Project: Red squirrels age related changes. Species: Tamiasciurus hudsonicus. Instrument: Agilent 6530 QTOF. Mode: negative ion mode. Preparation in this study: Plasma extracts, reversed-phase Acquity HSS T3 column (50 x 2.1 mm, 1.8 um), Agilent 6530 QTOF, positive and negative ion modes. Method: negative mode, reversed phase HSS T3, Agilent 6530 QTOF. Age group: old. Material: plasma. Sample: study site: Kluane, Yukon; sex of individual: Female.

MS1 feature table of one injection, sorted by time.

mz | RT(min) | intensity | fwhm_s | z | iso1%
119.908 | 23.19 | 3.1e3 | 5 | - | -
231.932 | 23.19 | 2.0e3 | 8 | - | -
619.292 | 23.19 | 1.5e3 | 15 | - | -
173.926 | 23.20 | 5.1e3 | 5 | - | -
129.936 | 23.20 | 4.9e3 | 6 | - | -
707.474 | 23.20 | 4.5e3 | 11 | - | -
173.958 | 23.20 | 3.5e3 | 7 | - | -
134.864 | 23.20 | 3.0e3 | 31 | - | -
362.944 | 23.20 | 3.0e3 | 3 | - | -
905.590 | 23.20 | 2.0e3 | 3 | - | -
218.954 | 23.20 | 1.9e3 | 8 | - | -
159.947 | 23.20 | 1.8e3 | 5 | - | -
723.475 | 23.20 | 1.6e3 | 4 | - | -
428.188 | 23.20 | 1.6e3 | 6 | - | -
412.192 | 23.20 | 1.0e4 | 2 | - | -
884.564 | 23.20 | 8.3e3 | 11 | - | -
946.565 | 23.20 | 2.9e3 | 5 | 1 | 60
744.504 | 23.20 | 2.5e3 | 3 | 1 | 49
847.557 | 23.20 | 1.9e3 | 18 | - | -
682.457 | 23.20 | 1.9e3 | 9 | - | -
706.480 | 23.20 | 1.8e3 | 4 | - | -
952.554 | 23.20 | 1.8e3 | 5 | 1 | 81
936.561 | 23.20 | 1.6e3 | 7 | 1 | 39
595.295 | 23.20 | 1.5e3 | 5 | 1 | 59
470.199 | 23.21 | 6.7e3 | 6 | - | -
868.554 | 23.21 | 5.4e3 | 7 | 1 | 52
602.208 | 23.21 | 1.9e3 | 2 | - | -
790.527 | 23.22 | 7.1e3 | 4 | 1 | 44
699.460 | 23.22 | 3.6e3 | 6 | 1 | 57
864.573 | 23.22 | 3.1e3 | 5 | - | -
946.728 | 23.22 | 3.0e3 | 5 | - | -
680.491 | 23.22 | 2.9e3 | 3 | - | -
685.472 | 23.22 | 2.4e3 | 9 | - | -
293.331 | 23.22 | 1.9e3 | 8 | - | -
423.220 | 23.22 | 1.8e3 | 5 | - | -
871.548 | 23.22 | 1.7e3 | 4 | - | -
386.194 | 23.22 | 1.6e3 | 4 | - | -
399.213 | 23.22 | 1.5e3 | 5 | - | -
708.466 | 23.23 | 8.6e3 | 4 | - | -
341.225 | 23.23 | 7.6e3 | 4 | 1 | 24
709.479 | 23.23 | 7.4e3 | 5 | 1 | 42
796.514 | 23.23 | 6.2e3 | 6 | 1 | 57
419.241 | 23.23 | 4.9e3 | 4 | - | -
798.528 | 23.23 | 3.8e3 | 13 | 1 | 54
684.467 | 23.23 | 3.4e3 | 5 | - | -
929.742 | 23.23 | 3.0e3 | 2 | 1 | 77
404.163 | 23.23 | 2.9e3 | 4 | - | -
446.193 | 23.23 | 2.8e3 | 5 | 1 | 37
839.519 | 23.23 | 2.7e3 | 5 | - | -
661.442 | 23.23 | 2.5e3 | 22 | 1 | 53
463.327 | 23.23 | 2.4e3 | 3 | 1 | 35
658.506 | 23.23 | 2.4e3 | 3 | - | -
573.450 | 23.23 | 2.2e3 | 7 | 1 | 44
667.461 | 23.23 | 2.0e3 | 5 | - | -
593.477 | 23.23 | 1.8e3 | 3 | - | -
740.517 | 23.23 | 1.8e3 | 17 | 1 | 64
725.492 | 23.23 | 1.8e3 | 8 | 1 | 62
477.346 | 23.23 | 1.7e3 | 2 | - | -
957.739 | 23.23 | 1.7e3 | 3 | - | -
963.758 | 23.23 | 1.6e3 | 3 | - | -
402.164 | 23.24 | 7.6e3 | 4 | - | -
947.745 | 23.24 | 5.0e3 | 4 | 1 | 53
746.499 | 23.24 | 4.9e3 | 3 | 1 | 53
931.757 | 23.24 | 3.7e3 | 4 | - | -
775.535 | 23.24 | 3.3e3 | 4 | - | -
666.461 | 23.24 | 2.8e3 | 3 | - | -
597.362 | 23.24 | 2.7e3 | 3 | 1 | 43
729.623 | 23.24 | 2.6e3 | 4 | 1 | 61
698.469 | 23.24 | 2.6e3 | 3 | - | -
607.394 | 23.24 | 2.6e3 | 3 | - | -
895.770 | 23.24 | 2.5e3 | 2 | 1 | 69
471.201 | 23.24 | 2.3e3 | 7 | - | -
936.741 | 23.24 | 2.2e3 | 3 | 1 | 65
648.466 | 23.24 | 2.1e3 | 3 | 1 | 52
659.447 | 23.24 | 2.0e3 | 4 | - | -
688.450 | 23.24 | 1.8e3 | 4 | - | -
673.453 | 23.24 | 1.8e3 | 4 | 1 | 46
945.739 | 23.24 | 1.8e3 | 4 | - | -
460.177 | 23.24 | 1.8e3 | 3 | - | -
690.462 | 23.24 | 1.6e3 | 7 | - | -
428.195 | 23.24 | 1.5e3 | 5 | - | -
824.524 | 23.25 | 9.2e3 | 5 | 1 | 57
398.214 | 23.25 | 3.8e3 | 5 | - | -
305.179 | 23.25 | 1.9e3 | 4 | - | -
927.727 | 23.25 | 1.8e3 | 3 | 1 | 82
806.520 | 23.25 | 1.5e3 | 6 | - | -
892.534 | 23.25 | 1.9e3 | 3 | - | -
909.559 | 23.25 | 1.5e3 | 5 | - | -
902.561 | 23.26 | 7.0e3 | 8 | 1 | 53
815.524 | 23.26 | 3.3e3 | 3 | - | -
601.209 | 23.26 | 2.2e3 | 3 | 1 | 55
431.195 | 23.27 | 6.8e3 | 6 | 1 | 21
840.537 | 23.27 | 6.2e3 | 11 | 1 | 51
808.528 | 23.27 | 4.6e3 | 4 | 1 | 55
970.535 | 23.27 | 1.6e3 | 3 | 1 | 52
412.193 | 23.28 | 7.8e3 | 3 | - | -
894.571 | 23.28 | 2.7e3 | 8 | 1 | 54
871.557 | 23.28 | 1.6e3 | 10 | - | -
954.549 | 23.28 | 1.5e3 | 4 | 1 | 50
173.955 | 23.29 | 2.0e3 | 3 | - | -
720.501 | 23.30 | 3.8e3 | 4 | - | -
772.514 | 23.31 | 6.0e3 | 5 | 1 | 58
882.549 | 23.31 | 5.0e3 | 7 | - | -
536.372 | 23.31 | 4.2e3 | 3 | 1 | 36
903.575 | 23.31 | 2.3e3 | 6 | - | -
428.184 | 23.31 | 2.2e3 | 4 | - | -
614.398 | 23.31 | 1.8e3 | 3 | - | -
624.426 | 23.31 | 8.6e3 | 4 | 1 | 38
438.209 | 23.31 | 6.3e3 | 4 | - | -
359.296 | 23.31 | 6.2e3 | 3 | 1 | 27
457.216 | 23.31 | 6.2e3 | 3 | 1 | 29
746.517 | 23.31 | 6.0e3 | 3 | 1 | 53
409.205 | 23.31 | 5.3e3 | 3 | - | -
721.497 | 23.31 | 4.2e3 | 3 | 1 | 43
424.229 | 23.31 | 2.6e3 | 3 | - | -
410.209 | 23.31 | 2.5e3 | 3 | 1 | 32
702.489 | 23.31 | 2.3e3 | 3 | - | -
641.549 | 23.31 | 2.3e3 | 2 | - | -
703.492 | 23.31 | 2.0e3 | 3 | - | -
855.554 | 23.31 | 1.8e3 | 6 | - | -
445.256 | 23.31 | 1.6e3 | 3 | - | -
345.256 | 23.31 | 1.6e3 | 3 | - | -
311.292 | 23.32 | 4.9e3 | 3 | 1 | 16
496.215 | 23.32 | 3.8e3 | 4 | 1 | 43
355.285 | 23.32 | 2.1e3 | 4 | - | -
627.224 | 23.32 | 1.8e3 | 4 | - | -
709.490 | 23.32 | 1.8e3 | 11 | - | -
613.221 | 23.32 | 1.6e3 | 5 | - | -
695.508 | 23.33 | 6.0e3 | 4 | 1 | 39
447.348 | 23.33 | 4.3e3 | 3 | 1 | 33
866.554 | 23.33 | 3.8e3 | 13 | - | -
852.546 | 23.34 | 6.9e3 | 7 | 1 | 49
774.528 | 23.34 | 5.9e3 | 5 | - | -
930.566 | 23.34 | 5.2e3 | 6 | 1 | 46
685.479 | 23.34 | 4.2e3 | 5 | 1 | 49
830.528 | 23.34 | 2.9e3 | 7 | - | -
892.553 | 23.34 | 1.5e3 | 4 | - | -
920.565 | 23.35 | 2.6e3 | 10 | - | -
756.515 | 23.35 | 2.4e3 | 5 | 1 | 51
849.542 | 23.35 | 2.2e3 | 5 | - | -
467.331 | 23.36 | 2.7e3 | 3 | - | -
909.555 | 23.36 | 1.8e3 | 10 | - | -
693.493 | 23.36 | 5.2e3 | 15 | - | -
650.441 | 23.36 | 3.4e3 | 3 | 1 | 35
815.529 | 23.36 | 2.5e3 | 8 | - | -
890.566 | 23.36 | 1.5e3 | 7 | - | -
850.540 | 23.37 | 8.3e3 | 11 | 1 | 50
689.465 | 23.37 | 3.2e3 | 6 | 1 | 55
928.556 | 23.38 | 7.6e3 | 10 | 1 | 50
904.585 | 23.38 | 3.4e3 | 10 | 1 | 54
471.237 | 23.38 | 3.0e3 | 3 | - | -
996.541 | 23.38 | 2.5e3 | 15 | - | -
901.563 | 23.38 | 2.3e3 | 10 | - | -
679.437 | 23.38 | 2.2e3 | 6 | 1 | 45
426.208 | 23.38 | 2.1e3 | 3 | 1 | 45
484.222 | 23.38 | 1.7e3 | 3 | - | -
365.269 | 23.38 | 1.5e3 | 7 | - | -
848.564 | 23.39 | 8.6e3 | 4 | 1 | 54
203.974 | 23.39 | 2.2e3 | 6 | - | -
916.554 | 23.39 | 2.0e3 | 9 | 1 | 58
428.192 | 23.39 | 1.5e3 | 7 | - | -
129.936 | 23.40 | 6.0e3 | 19 | - | -
691.479 | 23.41 | 1.0e4 | 7 | 1 | 46
681.450 | 23.41 | 6.5e3 | 8 | 1 | 40
806.512 | 23.41 | 3.5e3 | 8 | 1 | 52
952.539 | 23.41 | 2.1e3 | 8 | 1 | 72
159.946 | 23.41 | 1.9e3 | 21 | - | -
833.549 | 23.42 | 2.1e3 | 9 | - | -
830.541 | 23.42 | 1.6e3 | 4 | - | -
508.252 | 23.43 | 2.3e3 | 4 | 1 | 33
820.562 | 23.43 | 2.0e3 | 4 | 1 | 58
335.295 | 23.44 | 4.1e3 | 3 | - | -
711.502 | 23.44 | 2.3e3 | 6 | 1 | 53
297.280 | 23.45 | 9.4e3 | 3 | 1 | 24
470.234 | 23.45 | 8.1e3 | 3 | - | -
385.310 | 23.45 | 5.1e3 | 3 | 1 | 24
433.236 | 23.45 | 2.0e3 | 36 | - | -
912.579 | 23.45 | 1.7e3 | 5 | - | -
910.564 | 23.46 | 3.6e3 | 13 | 1 | 56
954.564 | 23.46 | 2.8e3 | 11 | - | -
890.579 | 23.46 | 1.7e3 | 4 | 1 | 51
675.484 | 23.46 | 3.3e3 | 8 | 1 | 49
873.574 | 23.46 | 1.5e3 | 6 | - | -
553.426 | 23.47 | 2.6e3 | 8 | 1 | 43
665.457 | 23.47 | 2.1e3 | 8 | 1 | 63
956.577 | 23.47 | 1.5e3 | 12 | - | -
888.592 | 23.48 | 5.9e3 | 11 | 1 | 56
927.548 | 23.48 | 1.7e3 | 5 | - | -
462.371 | 23.49 | 3.3e3 | 3 | 1 | 33
461.362 | 23.49 | 1.6e3 | 5 | - | -
638.440 | 23.51 | 3.6e3 | 4 | 1 | 35
311.170 | 23.51 | 1.7e3 | 11 | - | -
716.489 | 23.51 | 4.1e3 | 4 | 1 | 68
785.545 | 23.53 | 1.6e3 | 3 | 1 | 53
619.422 | 23.54 | 4.1e3 | 5 | 1 | 53
637.433 | 23.54 | 1.9e3 | 3 | - | -
619.419 | 23.55 | 4.4e3 | 3 | 1 | 50
920.544 | 23.55 | 3.6e3 | 5 | 1 | 57
697.523 | 23.55 | 2.5e3 | 9 | - | -
988.527 | 23.55 | 1.8e3 | 7 | 1 | 53
